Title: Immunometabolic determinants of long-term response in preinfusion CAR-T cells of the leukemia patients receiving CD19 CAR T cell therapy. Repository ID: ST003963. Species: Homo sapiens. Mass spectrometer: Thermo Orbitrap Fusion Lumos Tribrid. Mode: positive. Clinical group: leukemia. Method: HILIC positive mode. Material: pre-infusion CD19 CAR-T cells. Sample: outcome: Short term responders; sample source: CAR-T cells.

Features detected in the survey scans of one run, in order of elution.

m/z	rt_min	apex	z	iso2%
177.1135	2.91	1.9e5	-	-
229.1194	2.91	1.6e5	-	-
192.1244	2.91	1.6e5	-	-
188.0929	2.91	1.5e5	-	-
165.0771	2.91	1.5e5	-	-
175.0978	2.91	1.4e5	-	-
231.1353	2.91	1.3e5	-	-
150.1026	2.91	1.3e5	-	-
82.0651	2.91	1.2e5	-	-
164.1069	2.91	1.1e5	-	-
140.1069	2.91	1.1e5	-	-
228.1235	2.91	1.1e5	-	-
256.1304	2.91	9.8e4	-	-
684.2024	2.92	9.9e4	-	-
88.0757	2.93	9.2e5	-	-
344.2118	2.93	2.0e5	-	-
155.9742	2.93	1.3e5	-	-
218.0924	2.93	9.8e4	-	-
272.1494	2.94	1.1e5	-	-
254.0241	2.95	1.5e5	-	-
116.0705	2.96	2.4e5	-	-
230.1393	2.96	9.8e4	-	-
163.0978	2.97	1.2e6	-	-
140.0818	2.97	1.1e6	-	-
123.0802	2.97	8.0e5	-	-
122.0713	2.97	7.0e5	-	-
136.0869	2.97	3.9e5	-	-
101.0345	2.97	3.5e5	-	-
96.0681	2.97	3.0e5	-	-
179.0928	2.97	2.9e5	-	-
86.0838	2.97	1.8e5	-	-
84.0556	2.97	1.6e5	-	-
183.0878	2.97	1.5e5	-	-
82.0525	2.97	1.1e5	-	-
253.1435	2.98	1.0e5	-	-
280.1196	2.98	9.8e4	-	-
182.0924	3.00	1.1e5	-	-
151.1230	3.00	9.3e4	-	-
466.3287	3.01	9.2e4	-	-
113.1072	3.01	8.3e5	-	-
124.0523	3.01	5.2e5	-	-
123.0803	3.02	7.1e5	-	-
97.0647	3.02	3.3e5	-	-
208.0208	3.02	1.3e5	-	-
231.0020	3.02	1.0e5	-	-
114.0913	3.03	8.2e5	-	-
122.0713	3.03	6.1e5	-	-
202.2274	3.03	1.2e5	-	-
84.0443	3.03	1.1e5	-	-
214.1801	3.03	1.0e5	-	-
186.2310	3.03	9.9e4	-	-
139.0946	3.03	9.6e4	-	-
417.1689	3.03	9.5e4	-	-
118.0862	3.04	5.6e5	-	-
338.1457	3.04	1.0e5	-	-
762.5907	3.04	1.0e5	-	-
185.0921	3.05	9.2e4	-	-
96.0555	3.06	1.3e5	-	-
123.0802	3.08	6.1e5	-	-
169.1699	3.09	1.0e5	-	-
122.0713	3.09	6.6e5	-	-
140.0818	3.09	6.3e5	-	-
112.0869	3.09	6.1e5	-	-
139.1229	3.09	6.1e5	-	-
126.1025	3.09	4.4e5	-	-
151.0976	3.09	3.5e5	-	-
138.1025	3.09	3.1e5	-	-
153.1135	3.09	3.1e5	-	-
123.0916	3.09	2.3e5	-	-
139.0501	3.09	1.7e5	-	-
96.0681	3.09	1.6e5	-	-
134.0712	3.09	1.1e5	-	-
153.1387	3.09	9.5e4	-	-
133.1011	3.09	9.2e4	-	-
101.0709	3.10	1.1e6	-	-
76.0393	3.10	2.5e5	-	-
414.9896	3.10	1.0e5	-	-
88.0756	3.11	9.6e5	1	-
217.1196	3.11	1.3e5	-	-
114.0913	3.12	8.6e5	-	-
124.0523	3.12	5.3e5	-	-
202.2054	3.12	1.4e5	-	-
127.1229	3.12	9.5e4	-	-
272.1494	3.13	9.6e4	-	-
123.0801	3.14	6.2e5	-	-
121.0397	3.14	9.7e4	-	-
113.1072	3.15	8.0e5	1	-
140.0818	3.16	8.6e5	-	-
86.0838	3.16	1.8e5	-	-
125.0825	3.16	1.5e5	-	-
100.0505	3.16	1.0e5	-	-
150.1025	3.18	1.1e5	-	-
97.0647	3.19	2.9e5	-	-
88.0756	3.20	1.0e6	-	-
114.0912	3.20	8.2e5	-	-
137.1072	3.20	2.6e5	-	-
123.0997	3.21	8.2e5	-	-
123.0802	3.21	5.9e5	-	-
169.9859	3.21	1.0e5	-	-
202.0887	3.21	9.2e4	-	-
